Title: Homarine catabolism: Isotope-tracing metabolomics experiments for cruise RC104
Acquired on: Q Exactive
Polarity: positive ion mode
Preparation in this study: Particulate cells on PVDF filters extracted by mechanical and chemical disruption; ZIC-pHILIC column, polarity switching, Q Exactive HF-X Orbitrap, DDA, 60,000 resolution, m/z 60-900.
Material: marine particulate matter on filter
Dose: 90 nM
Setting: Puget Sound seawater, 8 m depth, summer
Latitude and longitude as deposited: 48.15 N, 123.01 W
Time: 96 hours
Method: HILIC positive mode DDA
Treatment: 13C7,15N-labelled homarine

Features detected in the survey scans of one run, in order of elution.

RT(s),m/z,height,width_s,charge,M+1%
878,280.9575,2.4e4,27,-,-
878,276.0528,2.4e4,21,-,-
878,336.0012,2.4e4,21,-,-
878,115.0601,2.3e4,26,-,-
878,81.5211,2.0e4,26,-,-
878,874.4454,1.7e4,18,-,-
878,105.0446,1.6e4,17,-,-
878,104.0494,1.6e4,24,-,-
878,678.8867,1.5e4,16,-,-
878,563.8926,1.5e4,8,-,-
878,251.9153,1.5e4,34,-,-
878,450.8952,1.4e4,19,-,-
878,223.0117,1.3e4,29,-,-
878,367.9081,9.0e3,16,-,-
880,249.0181,4.7e4,15,-,-
880,513.8918,2.5e4,12,-,-
880,409.9313,2.3e4,23,-,-
880,409.9686,1.6e4,25,-,-
880,584.8130,1.4e4,30,-,-
880,472.8771,1.4e4,40,-,-
880,183.0337,1.4e4,23,-,-
880,151.1310,1.4e4,31,-,-
880,827.9456,1.3e4,14,-,-
880,334.9718,1.3e4,26,-,-
880,321.9840,1.1e4,7,-,-
880,485.8953,1.1e4,17,-,-
880,74.0329,1.1e4,34,-,-
880,226.1587,1.1e4,54,-,-
880,103.5511,1.1e4,22,-,-
880,162.1276,1.0e4,59,-,-
881,95.0495,5.5e4,18,-,-
881,422.8978,4.6e4,48,-,-
881,385.9347,2.3e4,48,-,-
881,512.8956,1.5e4,29,-,-
881,352.9357,1.4e4,26,-,-
881,416.0789,1.3e4,38,-,-
881,759.4519,1.3e4,15,-,-
882,295.9753,3.6e4,25,-,-
882,219.9778,2.8e4,40,-,-
882,626.8883,1.6e4,29,-,-
882,245.0203,1.5e4,22,-,-
882,132.6317,1.5e4,22,-,-
882,170.0268,9.1e3,10,-,-
884,247.0201,1.9e4,36,-,-
884,585.8745,1.8e4,44,-,-
884,222.9868,1.5e4,30,-,-
884,193.1335,1.2e4,21,-,-
884,163.9678,1.1e4,34,-,-
885,264.0132,6.0e4,36,-,-
885,95.5459,3.7e4,57,-,-
885,263.9939,2.1e4,32,-,-
885,353.9972,1.8e4,16,-,-
886,261.0042,4.4e4,40,-,-
886,99.5315,3.4e4,14,-,-
886,222.9674,1.5e4,34,-,-
886,297.0564,1.5e4,43,-,-
886,587.8587,1.1e4,21,-,-
886,132.1019,1.0e4,71,-,-
886,252.1439,8.6e3,28,-,-
888,180.0728,2.4e4,31,-,-
888,400.9114,2.1e4,62,-,-
888,210.0582,1.7e4,43,-,-
888,206.9903,1.5e4,30,-,-
888,83.0393,1.0e4,16,-,-
889,261.9968,4.4e4,37,-,-
889,178.9970,1.5e4,33,-,-
889,281.9196,1.5e4,74,-,-
889,286.9665,1.2e4,93,-,-
889,370.9019,1.0e4,8,-,-
889,95.0859,9.5e3,36,-,-
889,101.0349,8.5e3,84,-,-
890,384.9339,6.9e4,65,-,-
890,386.9310,2.6e4,51,-,-
890,340.9440,1.7e4,37,-,-
892,102.0553,1.0e4,7,-,-
892,423.8984,8.5e3,7,-,-
893,299.9808,4.0e4,102,-,-
893,322.9461,2.5e4,67,-,-
893,266.9765,1.5e4,37,-,-
893,74.5311,1.3e4,70,-,-
894,264.0315,9.9e3,10,-,-
894,219.0472,9.8e3,60,-,-
894,185.0765,9.3e3,11,-,-
896,220.1330,2.1e4,223,-,-
896,123.3940,1.3e4,34,-,-
896,142.9385,1.2e4,46,-,-
897,274.2738,1.1e4,42,-,-
898,161.0140,9.2e3,43,-,-
898,355.3679,8.5e3,11,-,-
900,242.9769,3.4e4,85,1,27
900,343.2951,1.3e4,61,-,-
900,156.9840,1.2e4,38,-,-
901,182.0332,7.5e4,20,-,-
901,284.0033,6.1e4,92,-,-
901,102.0553,8.9e3,30,-,-
903,364.9444,1.7e4,81,-,-
903,392.2871,9.3e3,43,-,-
904,215.0807,5.5e4,10,-,-
904,294.6639,1.3e4,16,-,-
904,705.7980,1.1e4,10,-,-
906,141.0063,3.9e4,75,-,-
906,270.1479,1.2e4,7,-,-
906,244.9744,1.0e4,87,-,-
907,348.9669,6.8e4,94,-,-
907,73.5323,5.1e4,65,-,-
907,142.0479,1.7e4,10,-,-
907,442.8829,1.5e4,24,-,-
907,327.9931,1.2e4,66,-,-
907,268.9922,9.9e3,11,-,-
907,101.0532,8.6e3,5,-,-
908,285.0040,1.8e4,51,-,-
909,256.1233,2.2e4,54,-,-
909,240.9564,1.5e4,78,-,-
909,103.0869,1.0e4,153,-,-
909,516.8502,1.0e4,20,-,-
911,224.9788,7.9e4,96,-,-
911,204.9948,6.2e4,11,-,-
911,179.0538,1.3e4,38,-,-
911,344.9154,1.1e4,30,-,-
911,114.1109,1.0e4,64,-,-
911,164.6118,9.4e3,87,-,-
911,163.5244,9.2e3,87,-,-
913,406.9158,1.2e4,25,-,-
915,165.0639,4.8e4,8,-,-
915,226.9764,1.2e4,75,-,-
915,128.0706,8.8e3,18,-,-
917,350.9643,2.0e4,69,-,-
917,143.0035,1.8e4,61,-,-
917,123.0654,9.7e3,49,-,-
918,142.0480,1.7e4,23,-,-
918,304.9771,1.6e4,102,-,-
918,470.9009,1.1e4,51,-,-
918,184.0372,9.2e3,34,-,-
920,468.9038,2.0e4,47,-,-
920,122.6881,1.5e4,136,-,-
920,123.3943,1.3e4,20,-,-
921,159.0170,1.7e4,25,-,-
921,143.1542,1.1e4,36,-,-
921,165.0508,1.0e4,190,-,-
922,286.0007,2.0e4,47,-,-
922,169.0470,9.4e3,21,-,-
924,123.0149,9.7e3,49,-,-
925,469.9047,9.8e3,26,-,-
925,474.9644,8.7e3,75,-,-
927,258.9544,3.0e4,87,-,-
927,225.9796,1.3e4,62,-,-
927,319.1139,9.0e3,59,-,-
927,484.8811,8.7e3,45,-,-
928,165.0639,5.3e4,68,-,-
929,298.9469,1.8e4,37,-,-
932,95.0495,5.4e4,13,-,-
932,195.0250,2.9e4,57,-,-
932,241.9428,1.5e4,57,-,-
934,203.1502,2.3e4,33,-,-
934,308.0906,9.5e3,7,-,-
935,284.9667,1.2e4,41,-,-
937,257.9203,1.3e4,61,-,-
937,74.0328,9.8e3,51,-,-
939,432.9366,1.1e4,34,-,-
939,117.0661,8.9e3,7,-,-
939,127.0866,8.7e3,51,-,-
941,282.9693,3.4e4,101,-,-
941,473.9633,2.2e4,77,-,-
941,156.9905,1.7e4,103,-,-
941,281.9353,9.2e3,96,-,-
941,102.0553,8.9e3,43,-,-
945,161.0141,8.6e3,9,-,-
946,223.9449,1.1e4,58,-,-
946,475.9607,8.6e3,38,-,-
949,105.0450,1.7e4,108,-,-
949,123.3942,1.4e4,28,-,-
949,450.9471,1.1e4,44,-,-
949,319.1143,1.1e4,37,-,-
951,245.0237,2.3e4,10,1,20
952,161.1072,1.3e4,41,-,-
954,357.9713,1.2e4,85,-,-
959,240.0217,3.0e4,45,-,-
959,115.0602,1.4e4,72,-,-
959,123.0150,1.0e4,21,-,-
959,74.5311,9.0e3,19,-,-
961,151.0351,3.3e4,216,-,-
962,168.0253,8.5e3,61,-,-
964,99.9709,9.5e3,64,-,-
965,245.0239,2.5e4,29,-,-
968,123.3942,1.3e4,16,-,-
968,205.1545,8.7e3,29,-,-
969,73.5323,5.2e4,34,-,-
971,142.0479,1.5e4,16,-,-
972,66.0345,1.3e4,19,-,-
974,98.9950,3.3e4,444,-,-
974,125.0469,1.3e4,55,-,-
974,153.0505,9.6e3,135,-,-
975,74.5311,1.2e4,8,-,-
975,101.0349,8.6e3,28,-,-
976,135.0474,4.3e4,7,-,-
976,256.1653,1.1e4,60,-,-
976,201.0011,9.8e3,74,-,-
981,283.9699,9.9e3,44,-,-
981,392.2871,9.9e3,109,-,-
982,145.0276,9.5e3,48,-,-
984,341.9938,1.5e4,20,-,-
984,123.3942,1.4e4,14,-,-
984,123.0659,1.1e4,20,-,-
984,209.0701,9.1e3,11,-,-
984,312.0158,8.8e3,13,-,-
984,199.1691,8.7e3,31,-,-
985,315.0033,8.7e3,30,-,-
986,354.9773,8.6e3,13,-,-
988,503.9108,8.6e3,20,-,-
990,95.0495,6.4e4,16,-,-
990,165.0639,4.8e4,8,-,-
992,498.9146,8.5e3,21,-,-
992,167.0126,8.5e3,14,-,-
995,142.0478,1.7e4,5,-,-
996,133.0972,7.9e4,27,1,12
998,189.1596,4.1e4,31,-,-
998,123.0552,1.1e4,38,-,-
999,260.9875,9.7e3,51,-,-
1000,116.0708,5.0e4,28,-,-
1002,95.0496,6.0e4,14,-,-
1002,119.0397,1.9e4,40,-,-
1003,319.1144,1.0e4,48,-,-
1005,115.0868,1.2e4,34,-,-
1005,68.0501,1.0e4,139,-,-
1006,158.1650,1.1e4,284,-,-
1006,123.0150,1.0e4,87,-,-
1006,196.0930,1.0e4,21,-,-
1006,220.6469,1.0e4,21,-,-
1008,74.5312,1.0e4,50,-,-
1008,89.0602,9.1e3,92,-,-
1009,203.0065,3.7e4,279,-,-
1009,123.0489,3.4e4,10,-,-
1009,352.2592,8.8e3,23,-,-
1010,290.2686,9.6e3,17,-,-
1012,165.0639,5.2e4,23,-,-
1013,156.9825,2.1e4,142,-,-
1013,289.0000,9.2e3,17,-,-
1013,252.1439,9.1e3,113,-,-
1015,73.5324,4.8e4,31,-,-
1015,158.9860,8.6e3,43,-,-
1016,95.0496,7.3e4,10,-,-
1016,396.3943,1.0e4,130,-,-
1016,165.1466,8.7e3,10,-,-
1016,368.9575,8.6e3,36,-,-
1018,142.0480,1.7e4,24,-,-
1018,83.0393,1.0e4,47,-,-
1018,214.0692,9.9e3,9,-,-
1018,144.0309,8.8e3,30,-,-
1019,167.0613,1.4e4,47,-,-
1019,112.0508,1.1e4,280,-,-
1020,226.1800,1.1e4,27,-,-
1020,74.0329,9.1e3,69,-,-
1022,222.0239,9.7e3,52,-,-
1025,123.0494,3.3e4,17,-,-
1025,142.0479,1.6e4,21,-,-
1025,125.1074,1.1e4,154,-,-
1026,95.0495,7.5e4,14,-,-
1026,123.0315,3.1e4,30,-,-
1028,415.9811,9.4e3,17,-,-
1028,229.1989,9.0e3,103,-,-
1029,184.0372,8.7e3,47,-,-
1030,119.0397,2.2e4,40,-,-
1030,172.1160,1.1e4,159,-,-
1032,229.0720,9.4e3,27,-,-
1033,123.3942,1.4e4,11,-,-
1035,497.9180,1.0e4,65,-,-
1035,524.8965,9.4e3,11,-,-
1035,163.5246,9.3e3,30,-,-
1036,95.0495,6.6e4,11,-,-
1036,498.9147,9.0e3,40,-,-
1037,73.5324,4.4e4,31,-,-
1039,164.0533,1.6e4,31,-,-
1040,165.0639,5.3e4,24,-,-
1040,123.0317,3.5e4,14,-,-
1040,236.0737,1.3e4,60,-,-
1043,125.0470,1.1e4,48,-,-
1044,84.0118,6.1e4,122,-,-
1044,218.9840,9.8e3,124,-,-
1046,194.0844,3.5e4,10,-,-
1046,126.0204,1.0e4,12,-,-
1049,99.9709,8.7e3,47,-,-
1050,95.0495,6.9e4,9,-,-
1050,164.0802,1.4e4,7,-,-
1051,135.0474,3.6e4,13,-,-
1057,95.0496,8.1e4,13,-,-
1057,142.0479,1.8e4,17,-,-
1057,544.9377,9.6e3,30,-,-
1060,165.0639,4.9e4,19,-,-
1060,315.9983,9.0e3,36,-,-
1062,132.1019,1.2e4,87,-,-
1063,153.0505,9.7e3,27,-,-
1063,74.0328,8.5e3,28,-,-
1064,289.9840,9.5e3,17,-,-
1064,162.9289,8.7e3,30,-,-
1064,167.0126,8.6e3,32,-,-
1066,123.3941,1.3e4,28,-,-
1066,274.2737,1.1e4,86,-,-
1067,104.0494,9.8e3,33,-,-
1068,142.0480,1.7e4,18,-,-
1068,543.9408,1.0e4,183,-,-
1070,119.0397,2.6e4,34,-,-
1070,105.0426,1.6e4,54,-,-
1070,319.1137,1.3e4,21,-,-
1070,96.0529,8.9e3,47,-,-
1071,186.9439,9.1e3,97,-,-
1071,104.1073,9.0e3,62,-,-
1071,162.1276,8.5e3,76,-,-
1073,123.3942,1.3e4,9,-,-
1073,123.0150,9.9e3,70,-,-
1074,163.5244,8.8e3,20,-,-
1074,344.9551,8.6e3,46,-,-
1076,212.9857,2.1e4,258,-,-
1076,416.9776,9.7e3,105,-,-
1076,229.0719,8.5e3,17,-,-
1077,237.0007,1.1e4,218,-,-
1077,225.9840,9.4e3,39,-,-
1079,187.1262,8.6e3,39,-,-
1081,226.1799,9.2e3,10,-,-
1081,390.9392,8.8e3,43,-,-
1083,261.9458,8.7e3,69,-,-
1083,500.9476,8.5e3,19,-,-
1084,178.0824,9.5e3,236,-,-
1089,73.5323,4.5e4,82,-,-
1089,331.0105,9.6e3,84,-,-
1090,319.1145,1.5e4,33,-,-
1090,140.0167,9.0e3,59,-,-
1092,242.9955,9.4e3,19,-,-
1092,259.0080,8.9e3,16,-,-
1093,525.8930,8.5e3,32,-,-
1095,113.0712,1.2e4,45,-,-
1095,123.0655,1.0e4,96,-,-
1096,178.1224,9.0e3,10,-,-
1097,158.0148,6.1e4,217,-,-
1099,195.9743,3.9e4,144,-,-
1102,84.0118,7.7e4,43,-,-
1102,142.0480,2.0e4,33,-,-
1102,145.0276,1.0e4,44,-,-
1103,170.0682,2.0e4,20,-,-
1103,558.9173,9.2e3,65,-,-
1103,303.9586,9.1e3,25,-,-
1105,165.0638,4.9e4,9,-,-
1105,253.9520,8.9e3,151,-,-
1107,122.6880,1.5e4,26,-,-
1107,123.3942,1.5e4,16,-,-
1109,198.0091,3.9e4,17,-,-
1109,156.9825,2.2e4,62,-,-
1110,663.8608,1.0e4,75,-,-
1112,74.0328,8.8e3,23,-,-
1116,210.1086,9.8e3,30,-,-
1118,130.0863,4.7e4,45,-,-
1118,194.0845,4.2e4,106,-,-
1118,128.0706,2.4e4,45,-,-
1118,319.1140,1.2e4,16,-,-
1119,223.0500,1.1e4,128,-,-
1119,418.9514,1.1e4,85,-,-
1119,303.9587,1.0e4,46,-,-
1120,84.0813,6.2e4,38,-,-
1122,329.9639,1.0e4,84,-,-
1122,199.1692,9.7e3,119,-,-
1123,119.0397,3.2e4,43,-,-
1123,257.1527,9.7e3,25,-,-
1123,127.0866,9.0e3,174,-,-
1123,68.0501,8.5e3,27,-,-
1125,247.1650,1.6e4,67,-,-
1125,99.0920,9.8e3,59,-,-
1125,225.9839,8.9e3,64,-,-
1126,142.0479,1.5e4,12,-,-
1126,163.0752,8.9e3,106,-,-
1126,209.0518,8.8e3,15,-,-
1128,178.1225,9.0e3,46,-,-
1131,269.9737,9.2e3,64,-,-
1131,304.9365,8.5e3,20,-,-
1134,128.9535,9.2e3,44,-,-
1135,99.9709,9.6e3,63,-,-
1136,198.0091,3.5e4,28,-,-
1136,182.0337,1.9e4,23,-,-
1136,109.1014,9.8e3,29,-,-
1138,313.1429,1.5e4,32,-,-
1138,101.1077,9.5e3,97,-,-
1138,153.0505,8.7e3,75,-,-
1141,236.1077,2.3e4,33,-,-
1141,123.0656,1.2e4,60,-,-
1141,358.2008,1.0e4,121,-,-
1142,156.0766,2.2e4,197,-,-
1142,142.0479,1.5e4,7,-,-
1142,260.9970,1.1e4,135,-,-
1142,290.2686,1.1e4,10,-,-
1143,184.0750,1.4e4,76,-,-
1143,234.1850,1.2e4,50,-,-
1145,119.0397,3.7e4,33,-,-
1145,512.8946,1.1e4,34,-,-
1148,500.9479,9.9e3,11,-,-
1149,254.9986,1.1e4,167,-,-
1149,315.0033,1.0e4,152,-,-
1149,105.0742,9.2e3,75,-,-
1149,295.9776,8.6e3,19,-,-
1150,164.1361,2.8e4,14,-,-
1150,107.0705,2.4e4,58,-,-
1150,144.1382,1.8e4,23,-,-
1150,181.1626,1.1e4,21,-,-
